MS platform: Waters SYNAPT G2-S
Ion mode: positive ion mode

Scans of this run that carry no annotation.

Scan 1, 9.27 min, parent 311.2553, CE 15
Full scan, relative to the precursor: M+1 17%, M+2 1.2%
mz,intensity
311.2507,999
161.0951,467
135.0443,309
172.1103,302
168.9878,295
107.0756,266
186.1005,251
147.0913,244
186.9350,230
208.0879,216
237.1668,208
255.1721,208
156.0941,194
157.1025,187
214.0807,187
192.1469,180
121.0272,172
150.0697,172
142.9798,165
223.1039,165
225.8751,151
155.0855,144

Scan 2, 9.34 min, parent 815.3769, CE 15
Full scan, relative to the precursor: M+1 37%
mz,intensity
815.3787,999
359.0218,265
184.0726,219
361.0286,101
377.0350,92
755.4933,84
315.0321,71
304.1139,67
617.3089,66
201.0018,65
215.1811,52
257.0308,52
377.0241,48
259.1668,48
761.7935,46
125.0015,43
201.1631,43
425.1186,43
86.0983,41
520.8051,39
629.5380,39
753.3779,39

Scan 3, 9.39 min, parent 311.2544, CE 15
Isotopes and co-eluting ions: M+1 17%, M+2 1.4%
mz,intensity
311.2555,999
180.0056,85
209.0753,46
232.0403,34
199.1380,26
79.0560,24
252.1522,24
121.0890,23
270.2790,23
203.0928,23
109.0513,22
156.0942,21
269.1144,19
146.0699,19
107.0469,17
133.8273,17
209.1106,17
195.1216,16
204.1095,16
156.9775,15
166.0757,14
129.0719,13

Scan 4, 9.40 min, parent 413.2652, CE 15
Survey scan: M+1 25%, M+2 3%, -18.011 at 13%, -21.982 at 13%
mz,intensity
331.6705,999
413.2690,881
271.0334,746
395.1640,746
137.0587,648
77.0395,615
111.0461,615
301.1372,560
194.1106,527
239.0353,505
221.1319,494
333.0130,461
109.1003,439
257.0610,417
149.1203,395
375.2411,384
398.3043,384
122.1094,373
297.2786,373
215.1394,362
312.1642,362
173.0952,351

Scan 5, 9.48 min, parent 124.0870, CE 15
mz,intensity
124.0859,999
97.0777,974
124.0907,851
117.9237,714

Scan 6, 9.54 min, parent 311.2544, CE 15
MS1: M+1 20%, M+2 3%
mz,intensity
270.2818,999
215.8855,867
158.0086,709
77.0357,646
273.1495,631
270.2739,607
174.9868,583
242.1371,567
158.1543,552
160.0738,536
184.1129,504
207.1102,504
147.0877,489
186.9116,472
267.1924,457
125.0467,453
299.1740,441
268.1609,426
311.2533,426
135.0417,425
194.0999,410
240.0804,410

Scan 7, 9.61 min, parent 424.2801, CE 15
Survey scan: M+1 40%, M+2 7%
mz,intensity
141.9809,999
98.9879,938
293.0525,938
170.9406,877
370.2997,877
249.0692,693
189.1598,612
422.2627,571
226.0545,550
228.1173,550
121.0990,489
266.1512,489
163.0287,484
275.0557,469
151.1049,408
210.0883,408
240.0042,408
307.2380,408
345.1310,408
85.0265,387
155.0414,387
160.0337,387

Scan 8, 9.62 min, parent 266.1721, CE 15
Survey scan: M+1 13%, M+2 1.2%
mz,intensity
266.1727,999
180.1808,413
136.0646,405
173.0802,363
252.1100,363
256.7687,363
250.1870,305
98.9870,297
165.0712,297
236.1415,289
256.7364,289
208.1192,256
206.1440,239
67.0557,239
207.9980,223
145.0533,215
169.0364,215
211.1221,215
134.9830,206
175.1131,198
167.0688,190
129.9718,182

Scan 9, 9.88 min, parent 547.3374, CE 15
mz,intensity
186.9190,999
217.8393,684
405.1696,575
122.9269,506
510.3062,506
511.9210,479
221.0196,465
419.4692,452
254.0435,438
343.1879,438
167.8977,410
234.1472,410
177.0154,397
176.8729,383
188.9184,370
174.9366,356
216.8335,356
432.4280,356
311.0911,315
413.2839,315
83.0851,313
160.0370,301

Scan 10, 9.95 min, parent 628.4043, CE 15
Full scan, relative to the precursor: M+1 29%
mz,intensity
628.4022,999
595.3363,199
469.7555,165
57.9237,129
503.2427,129
123.0810,109
446.1281,109
256.2259,107
377.2290,104
597.1507,101
287.1288,95
251.9958,93
510.4658,93
383.0645,90
296.9299,87
328.8488,84
341.0171,81
355.0748,79
105.0706,76
266.9994,73
383.1354,73
499.1425,73

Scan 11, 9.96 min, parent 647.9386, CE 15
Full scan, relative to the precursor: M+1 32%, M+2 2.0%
mz,intensity
136.9225,999
458.8399,852
518.3325,786
184.0731,770
221.9955,721
232.0151,688
522.3355,590
125.0022,508
213.9451,506
340.2951,459
351.7511,426
422.7092,426
414.8980,393
417.2413,393
475.1556,377
521.2927,377
529.0149,360
613.4807,360
304.8672,344
361.7654,344
614.3741,344
289.8531,328

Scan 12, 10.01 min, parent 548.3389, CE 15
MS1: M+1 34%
mz,intensity
150.9757,999
548.3452,945
409.3819,906
436.1391,906
274.2590,883
227.9119,859
471.2522,859
548.3358,774
121.0129,767
449.7031,743
117.0737,643
308.1884,627
424.8634,627
397.9525,604
177.0730,558
233.0479,534
531.8260,534
241.9423,511
416.3356,511
80.9474,465
309.1323,465
168.9859,395

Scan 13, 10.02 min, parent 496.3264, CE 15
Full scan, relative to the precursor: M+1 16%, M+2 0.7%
mz,intensity
496.3272,999
367.6755,294
441.3450,242
379.1714,229
438.3006,229
149.0876,216
166.0818,195
234.9573,190
395.1768,170
375.9050,157
274.8921,150
457.3225,150
193.0719,150
175.1448,144
415.3121,137
216.8320,131
294.3557,131
141.0658,124
282.0335,124
291.0634,118
455.2406,118
457.2762,105

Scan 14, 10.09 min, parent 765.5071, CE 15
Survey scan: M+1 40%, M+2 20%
mz,intensity
765.5074,999
699.4816,673
538.3276,431
455.3059,326
519.4256,316
721.1436,305
279.8424,295
384.7885,274
316.1658,252
344.8683,252
258.8964,242
360.7605,242
479.9409,242
380.8912,210
216.8377,200
206.0248,179
184.0704,168
555.3810,168
651.4320,168
284.7919,158
292.8448,158
365.1047,158

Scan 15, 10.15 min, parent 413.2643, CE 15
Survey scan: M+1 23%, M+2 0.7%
mz,intensity
413.2642,999
301.1360,218
301.1426,201
185.1277,55
136.0607,48
170.9450,46
410.8531,45
398.2197,44
302.1487,41
368.8983,40
189.2134,38
346.2028,38
136.0787,36
154.9657,30
189.0511,28
399.2102,27
311.1192,26
315.1212,26
189.0090,23
201.9609,23
233.0818,23
285.0887,23

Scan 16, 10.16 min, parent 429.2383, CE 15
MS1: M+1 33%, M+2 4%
mz,intensity
311.2874,999
429.2437,639
231.0992,599
271.0609,519
341.2098,466
371.1961,440
268.7491,426
393.3003,426
252.8849,386
158.9644,360
236.0040,360
144.8891,346
210.8554,320
281.8608,280
117.0708,253
387.2532,240
254.9084,213
268.0934,213
144.9143,200

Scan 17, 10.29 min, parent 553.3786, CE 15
mz,intensity
553.3750,999
280.0532,273
334.8902,228
225.1261,207
483.5164,207
328.8806,202
458.6837,197
463.8242,187
528.3641,182
335.0941,177
429.8535,162
491.5690,157
284.8220,147
355.8209,142
470.8886,142
269.1718,137
398.1761,131
416.1703,121
200.8625,116
489.1832,111
532.8212,111
508.1981,106

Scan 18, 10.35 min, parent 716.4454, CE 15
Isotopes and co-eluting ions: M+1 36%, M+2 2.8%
mz,intensity
716.4435,999
288.0624,749
560.1964,541
405.2612,500
310.8694,486
335.1187,486
194.0145,402
651.4279,402
673.4225,402
429.0172,389
643.7261,389
544.4164,375
95.0853,361
528.3185,361
445.0029,347
456.2520,347
172.9160,319
565.3022,319
496.7776,305
124.9220,291
232.8090,291
55.0679,264

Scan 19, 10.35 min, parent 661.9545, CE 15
mz,intensity
629.3893,999
628.3934,826
620.9079,726
654.4342,589
628.8985,430
79.0550,402
634.3907,374
212.1333,345
345.8617,309
447.7182,309
524.9512,302
368.3437,295
620.4135,295
328.9890,259
457.3044,259
489.3435,259
638.8171,259
418.9773,244
623.5166,244
611.3825,230
551.3254,223
650.5073,216

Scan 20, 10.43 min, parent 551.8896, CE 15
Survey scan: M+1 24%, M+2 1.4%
mz,intensity
422.8786,999
397.0385,891
267.1125,695
89.0597,674
450.8076,500
504.6800,500
435.9531,478
180.9863,456
109.1016,413
378.2225,413
431.1146,413
509.2747,413
122.9236,369
181.1315,369
203.8439,347
273.1471,326
486.8173,326
71.0849,304
150.0602,304

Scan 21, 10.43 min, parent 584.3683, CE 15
mz,intensity
200.8452,999
457.7319,839
561.3990,839
365.1064,660
447.2509,619
108.9478,599
180.0993,536
472.5201,500
570.4234,500
270.9744,479
277.1034,459
98.9012,440
287.0200,440
525.3572,440
175.1331,420
180.1616,420
454.3308,400
112.8956,380
314.8826,360
384.0642,360
226.9037,340
545.8085,340

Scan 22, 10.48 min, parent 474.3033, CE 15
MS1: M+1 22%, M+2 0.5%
mz,intensity
411.7425,999
91.9790,559
154.9711,559
420.1892,542
318.1318,525
278.9850,474
65.0327,440
435.6647,390
185.9530,339
416.9209,322
142.9503,254

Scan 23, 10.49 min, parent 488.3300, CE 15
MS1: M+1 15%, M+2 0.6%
mz,intensity
412.7927,999
201.9368,981
226.2118,731
231.1172,606
443.2571,428
216.9693,392
231.0983,392
443.1879,392
453.9847,392
216.8323,389
293.0992,357
114.9502,339
303.0734,339
216.8386,314
473.3425,303
214.1846,268
367.0878,268
317.2177,250

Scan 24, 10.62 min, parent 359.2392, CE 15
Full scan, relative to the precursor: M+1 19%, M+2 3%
mz,intensity
359.2422,999
273.2625,72
258.0025,64
91.0549,56
341.2286,53
304.1498,43
356.4067,42
302.1481,40
313.1974,37
207.0332,35
241.1782,32
275.9532,29
104.0194,27
169.0775,24
200.9343,24
303.8348,24
344.2949,24
249.2264,23

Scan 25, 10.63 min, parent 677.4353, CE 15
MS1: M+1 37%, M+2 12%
mz,intensity
677.4384,999
553.6404,198
537.5043,183
390.9083,174
448.0141,174
579.4980,174
491.8018,154
358.9902,145
631.9393,145
337.7320,140
411.7481,140
612.5795,135
597.2419,125
112.9565,111
237.2734,111
360.8310,111
389.8218,111
552.3043,111
567.8210,111
553.4089,106
268.8457,101
206.8853,97

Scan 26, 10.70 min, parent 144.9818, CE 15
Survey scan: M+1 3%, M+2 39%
mz,intensity
105.0610,999
105.9541,649
103.9582,550
64.9257,278
131.0772,268
127.0538,266
131.0686,196
133.0849,196
119.0590,195
62.9270,175
132.0639,173
120.0561,165
103.9536,86

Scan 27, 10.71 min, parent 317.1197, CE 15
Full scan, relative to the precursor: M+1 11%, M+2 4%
mz,intensity
317.1226,999
261.1428,625
277.1558,610
260.0952,396
274.1089,366
259.1161,335
167.9758,244
139.0508,229
143.0856,229
145.0775,229

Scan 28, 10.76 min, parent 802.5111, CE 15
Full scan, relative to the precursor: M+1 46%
mz,intensity
802.5129,999
743.4303,730
744.4417,634
743.4463,410
426.9539,71
640.7964,69
341.2818,65
744.4186,65
458.1882,63
606.7225,61
276.9834,58
284.2654,58
458.2023,57
476.4670,52
745.4513,49
489.5352,45
683.5225,42
581.4997,41
436.3113,39
561.5620,38
353.0545,37
571.5120,37

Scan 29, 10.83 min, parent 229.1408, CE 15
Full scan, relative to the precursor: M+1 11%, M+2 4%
mz,intensity
149.0824,999
174.0892,708
148.0890,632
144.0772,443
147.0781,367
192.0969,367
171.0813,341
127.0537,329
147.0885,329
187.0233,329
150.1044,316
134.0719,303
177.9428,303
188.1089,303
229.1386,266
201.0981,253
172.0888,240
145.0771,228
188.1432,228
213.0724,228
105.0437,202
147.0621,190

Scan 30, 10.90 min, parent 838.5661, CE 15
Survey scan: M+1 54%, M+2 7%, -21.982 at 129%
mz,intensity
838.5692,999
779.4852,427
780.4933,370
656.5189,242
778.4734,210
823.5038,178
655.5026,158
335.2275,137
559.3058,123
655.5797,123
657.4363,120
596.4679,117
630.4438,117
804.3804,117
779.5051,117
203.1072,114
264.8481,114
627.3781,105
677.1215,105
408.7642,99
724.8659,99
451.2611,93
